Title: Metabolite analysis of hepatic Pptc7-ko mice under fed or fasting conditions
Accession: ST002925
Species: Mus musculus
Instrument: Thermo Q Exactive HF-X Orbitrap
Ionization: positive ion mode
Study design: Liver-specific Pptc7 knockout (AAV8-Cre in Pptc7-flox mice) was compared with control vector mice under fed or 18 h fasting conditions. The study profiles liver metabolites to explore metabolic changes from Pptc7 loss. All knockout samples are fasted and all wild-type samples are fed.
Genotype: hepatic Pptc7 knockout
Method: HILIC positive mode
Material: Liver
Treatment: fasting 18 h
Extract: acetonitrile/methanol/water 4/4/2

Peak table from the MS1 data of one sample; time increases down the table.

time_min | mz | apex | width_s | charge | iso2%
10.35 | 124.0589 | 2.8e5 | 8 | - | -
10.36 | 766.5171 | 9.3e5 | 5 | 1 | 14
10.36 | 245.0744 | 4.3e5 | 4 | - | -
10.36 | 156.0421 | 3.6e5 | 5 | - | -
10.36 | 120.0810 | 3.1e5 | 15 | - | -
10.37 | 386.2173 | 1.0e6 | 5 | 1 | -
10.37 | 100.0874 | 9.1e5 | 8 | - | -
10.37 | 518.2751 | 3.4e5 | 5 | 1 | -
10.37 | 685.4353 | 2.7e5 | 7 | - | -
10.38 | 133.0609 | 3.3e6 | 4 | 1 | -
10.38 | 138.0581 | 9.5e5 | 10 | - | -
10.38 | 120.0478 | 3.4e5 | 11 | - | -
10.39 | 310.0566 | 1.3e6 | 7 | 1 | -
10.39 | 367.1435 | 1.3e6 | 5 | 1 | -
10.39 | 131.0817 | 1.0e6 | 5 | - | -
10.39 | 170.0924 | 7.4e5 | 5 | - | -
10.39 | 752.5008 | 4.0e5 | 4 | 1 | -
10.39 | 377.1224 | 2.9e5 | 4 | - | -
10.39 | 332.0386 | 2.6e5 | 5 | - | -
10.40 | 190.1186 | 3.0e6 | 4 | 1 | -
10.40 | 721.5072 | 1.1e6 | 12 | 1 | 13
10.40 | 276.1264 | 1.1e6 | 4 | 1 | -
10.40 | 134.0189 | 4.0e5 | 4 | - | -
10.40 | 473.2647 | 3.7e5 | 13 | - | -
10.40 | 246.0793 | 2.9e5 | 6 | - | -
10.41 | 162.1125 | 1.4e6 | 6 | - | -
10.41 | 69.0454 | 3.1e5 | 29 | - | -
10.41 | 144.1130 | 2.8e5 | 4 | - | -
10.42 | 194.1177 | 2.8e6 | 5 | 1 | -
10.42 | 74.0971 | 9.8e5 | 12 | - | -
10.42 | 126.1028 | 7.8e5 | 20 | - | -
10.42 | 157.1699 | 3.5e5 | 13 | - | -
10.44 | 72.0560 | 3.0e5 | 2 | - | -
10.45 | 322.1068 | 1.3e6 | 4 | 1 | -
10.45 | 290.0869 | 8.1e5 | 5 | - | -
10.45 | 441.1264 | 6.2e5 | 3 | - | -
10.45 | 148.0791 | 3.9e5 | 7 | - | -
10.45 | 348.0898 | 3.4e5 | 6 | - | -
10.46 | 419.1442 | 1.2e6 | 3 | - | -
10.46 | 292.1754 | 1.1e6 | 6 | 1 | -
10.46 | 326.1080 | 1.1e6 | 5 | 1 | -
10.46 | 177.0746 | 5.8e5 | 4 | - | -
10.46 | 308.0981 | 4.0e5 | 5 | - | -
10.46 | 824.1475 | 3.2e5 | 3 | - | -
10.47 | 170.0326 | 1.6e6 | 4 | - | -
10.47 | 285.1280 | 1.4e6 | 4 | - | -
10.47 | 176.0409 | 6.3e5 | 5 | - | -
10.47 | 190.1298 | 5.7e5 | 5 | - | -
10.47 | 264.1428 | 4.8e5 | 4 | - | -
10.47 | 115.0505 | 3.7e5 | 7 | - | -
10.47 | 230.0447 | 3.1e5 | 6 | - | -
10.47 | 416.1974 | 3.0e5 | 2 | - | -
10.47 | 525.2851 | 2.9e5 | 2 | - | -
10.48 | 398.2067 | 9.1e5 | 4 | - | -
10.48 | 155.0559 | 2.7e5 | 4 | - | -
10.49 | 267.1372 | 1.3e6 | 7 | - | -
10.49 | 131.7059 | 9.5e5 | 5 | - | -
10.49 | 297.1114 | 9.1e5 | 5 | - | -
10.49 | 87.0795 | 3.7e5 | 7 | - | -
10.49 | 131.3062 | 3.5e5 | 6 | - | -
10.50 | 132.4493 | 9.6e5 | 7 | - | -
10.50 | 210.0541 | 7.6e5 | 7 | - | -
10.51 | 332.2065 | 2.0e6 | 6 | 1 | -
10.51 | 794.5232 | 1.1e6 | 8 | 1 | 18
10.51 | 204.0868 | 8.0e5 | 4 | - | -
10.51 | 780.5511 | 6.8e5 | 4 | 1 | -
10.51 | 144.0657 | 5.7e5 | 4 | - | -
10.51 | 546.2809 | 3.7e5 | 8 | - | -
10.51 | 804.5520 | 3.6e5 | 3 | - | -
10.52 | 226.0685 | 1.4e6 | 4 | - | -
10.52 | 185.9598 | 1.2e6 | 3 | - | -
10.52 | 227.1251 | 8.3e5 | 10 | - | -
10.52 | 143.0816 | 7.1e5 | 5 | - | -
10.52 | 380.1123 | 4.3e5 | 4 | - | -
10.52 | 265.0850 | 2.8e5 | 4 | - | -
10.52 | 278.1421 | 2.7e5 | 4 | - | -
10.54 | 384.0892 | 2.2e6 | 4 | 1 | 7
10.54 | 104.0710 | 1.8e6 | 5 | 1 | -
10.54 | 130.0501 | 1.2e6 | 3 | - | -
10.54 | 176.1282 | 1.1e6 | 6 | - | -
10.54 | 234.0349 | 9.7e5 | 4 | - | -
10.54 | 217.1184 | 7.8e5 | 4 | - | -
10.54 | 470.0473 | 4.9e5 | 5 | - | -
10.54 | 406.0712 | 4.8e5 | 4 | - | -
10.55 | 88.0763 | 2.7e6 | 4 | 1 | -
10.55 | 120.0658 | 2.2e6 | 2 | - | -
10.55 | 100.0874 | 1.1e6 | 5 | 1 | -
10.55 | 174.1126 | 5.8e5 | 5 | - | -
10.55 | 231.1452 | 5.3e5 | 4 | - | -
10.55 | 374.2171 | 4.8e5 | 6 | - | -
10.55 | 401.1168 | 4.3e5 | 2 | - | -
10.55 | 708.5115 | 4.1e5 | 5 | 1 | -
10.55 | 172.0604 | 3.6e5 | 4 | - | -
10.56 | 190.0710 | 2.3e6 | 4 | 1 | -
10.56 | 191.1026 | 1.2e6 | 4 | - | -
10.56 | 721.5070 | 8.1e5 | 5 | - | -
10.56 | 118.0610 | 7.9e5 | 3 | - | -
10.56 | 228.0269 | 6.9e5 | 3 | - | -
10.56 | 255.0974 | 5.6e5 | 7 | - | -
10.56 | 685.4355 | 4.9e5 | 6 | 1 | -
10.56 | 289.1189 | 4.7e5 | 5 | - | -
10.56 | 423.0985 | 4.3e5 | 2 | - | -
10.56 | 261.1442 | 3.4e5 | 4 | - | -
10.56 | 148.0603 | 3.1e5 | 4 | - | -
10.56 | 84.0450 | 2.9e5 | 5 | - | -
10.57 | 251.0696 | 3.3e6 | 5 | - | -
10.57 | 233.1130 | 2.3e6 | 5 | - | -
10.57 | 169.9858 | 1.9e6 | 2 | - | -
10.57 | 479.1506 | 1.5e6 | 3 | 1 | -
10.57 | 283.0835 | 1.2e6 | 3 | - | -
10.57 | 832.1150 | 1.1e6 | 4 | 1 | -
10.57 | 441.1414 | 7.8e5 | 3 | - | -
10.57 | 198.0695 | 7.5e5 | 5 | - | -
10.57 | 328.1754 | 6.4e5 | 9 | - | -
10.57 | 185.9597 | 6.2e5 | 3 | - | -
10.57 | 211.0124 | 5.4e5 | 2 | - | -
10.57 | 112.0231 | 5.2e5 | 2 | - | -
10.57 | 497.1404 | 4.8e5 | 4 | - | -
10.57 | 159.0764 | 4.6e5 | 5 | - | -
10.57 | 230.3216 | 4.4e5 | 4 | - | -
10.57 | 229.8674 | 3.9e5 | 3 | - | -
10.57 | 220.1056 | 3.5e5 | 4 | - | -
10.57 | 384.1142 | 2.6e5 | 3 | - | -
10.58 | 184.0903 | 2.0e6 | 5 | 1 | -
10.58 | 228.0979 | 9.9e5 | 5 | - | -
10.58 | 199.1012 | 9.2e5 | 5 | - | -
10.58 | 92.0169 | 7.6e5 | 2 | - | -
10.58 | 411.1630 | 7.5e5 | 3 | 1 | -
10.58 | 215.0962 | 4.7e5 | 4 | - | -
10.58 | 201.1169 | 4.4e5 | 5 | - | -
10.58 | 517.1893 | 3.4e5 | 3 | - | -
10.58 | 168.1131 | 3.1e5 | 6 | - | -
10.58 | 113.1077 | 2.7e5 | 24 | - | -
10.58 | 174.0308 | 2.7e5 | 4 | - | -
10.58 | 103.0507 | 2.5e5 | 6 | - | -
10.59 | 361.1651 | 1.5e6 | 5 | 1 | -
10.59 | 154.1339 | 1.0e6 | 5 | - | -
10.59 | 229.1294 | 6.0e5 | 5 | - | -
10.59 | 228.0802 | 5.8e5 | 5 | - | -
10.59 | 206.0850 | 4.5e5 | 3 | - | -
10.59 | 688.2729 | 4.4e5 | 2 | - | -
10.59 | 259.0857 | 4.3e5 | 5 | - | -
10.59 | 473.1638 | 3.5e5 | 3 | - | -
10.59 | 95.0609 | 3.2e5 | 6 | - | -
10.59 | 686.2570 | 2.9e5 | 2 | - | -
10.59 | 102.0666 | 2.8e5 | 4 | - | -
10.60 | 272.1239 | 3.0e6 | 5 | 1 | -
10.60 | 127.0326 | 2.8e6 | 5 | 1 | -
10.60 | 231.0932 | 1.6e6 | 5 | - | -
10.60 | 379.1216 | 1.5e6 | 3 | 1 | -
10.60 | 541.2054 | 1.5e6 | 3 | 1 | -
10.60 | 246.0908 | 1.2e6 | 5 | - | -
10.60 | 381.1372 | 9.7e5 | 3 | - | -
10.60 | 243.0910 | 5.7e5 | 5 | - | -
10.60 | 349.0997 | 5.4e5 | 4 | - | -
10.60 | 232.1176 | 5.3e5 | 5 | - | -
10.60 | 277.0965 | 4.4e5 | 6 | - | -
10.60 | 322.1857 | 4.0e5 | 5 | - | -
10.60 | 271.1399 | 2.6e5 | 4 | - | -
10.60 | 320.0911 | 2.6e5 | 5 | - | -
10.61 | 303.1119 | 1.3e6 | 3 | - | -
10.61 | 245.0837 | 1.2e6 | 6 | - | -
10.61 | 305.1274 | 8.8e5 | 3 | - | -
10.61 | 291.0984 | 8.7e5 | 3 | - | -
10.61 | 519.2234 | 8.1e5 | 4 | 1 | -
10.61 | 780.5515 | 8.0e5 | 2 | - | -
10.61 | 301.0964 | 7.8e5 | 5 | - | -
10.61 | 334.0984 | 6.1e5 | 3 | - | -
10.61 | 789.1670 | 5.0e5 | 2 | - | -
10.61 | 347.1495 | 4.5e5 | 3 | - | -
10.61 | 227.1140 | 4.4e5 | 6 | - | -
10.61 | 185.0982 | 3.4e5 | 3 | - | -
10.61 | 420.1069 | 3.3e5 | 3 | - | -
10.61 | 498.2053 | 3.2e5 | 2 | - | -
10.61 | 192.1231 | 3.1e5 | 6 | - | -
10.61 | 200.0853 | 2.5e5 | 5 | - | -
10.62 | 328.0904 | 1.9e6 | 4 | 1 | 11
10.62 | 601.2445 | 7.1e5 | 3 | - | -
10.62 | 212.1040 | 6.0e5 | 6 | - | -
10.62 | 111.0244 | 3.9e5 | 4 | - | -
10.62 | 119.0584 | 2.5e5 | 4 | - | -
10.62 | 623.2254 | 2.4e5 | 2 | - | -
10.63 | 111.0307 | 2.6e6 | 4 | - | -
10.63 | 274.1106 | 2.6e6 | 5 | 1 | -
10.63 | 151.0536 | 1.7e6 | 4 | - | -
10.63 | 582.0613 | 1.2e6 | 4 | 1 | -
10.63 | 111.0268 | 9.4e5 | 4 | - | -
10.63 | 849.2057 | 7.3e5 | 4 | 1 | 20
10.63 | 404.2280 | 6.4e5 | 5 | - | -
10.63 | 558.2442 | 5.3e5 | 3 | - | -
10.63 | 180.0879 | 2.8e5 | 4 | - | -
10.64 | 717.1087 | 2.2e6 | 3 | 1 | -
10.64 | 215.1027 | 2.2e6 | 4 | 1 | -
10.64 | 562.0963 | 1.7e6 | 4 | 1 | -
10.64 | 579.2623 | 1.7e6 | 3 | 1 | -
10.64 | 368.1121 | 1.4e6 | 3 | - | -
10.64 | 212.0952 | 1.3e6 | 6 | - | -
10.64 | 188.0044 | 9.8e5 | 3 | - | -
10.64 | 348.0704 | 7.4e5 | 4 | - | -
10.64 | 349.1175 | 6.3e5 | 6 | 1 | -
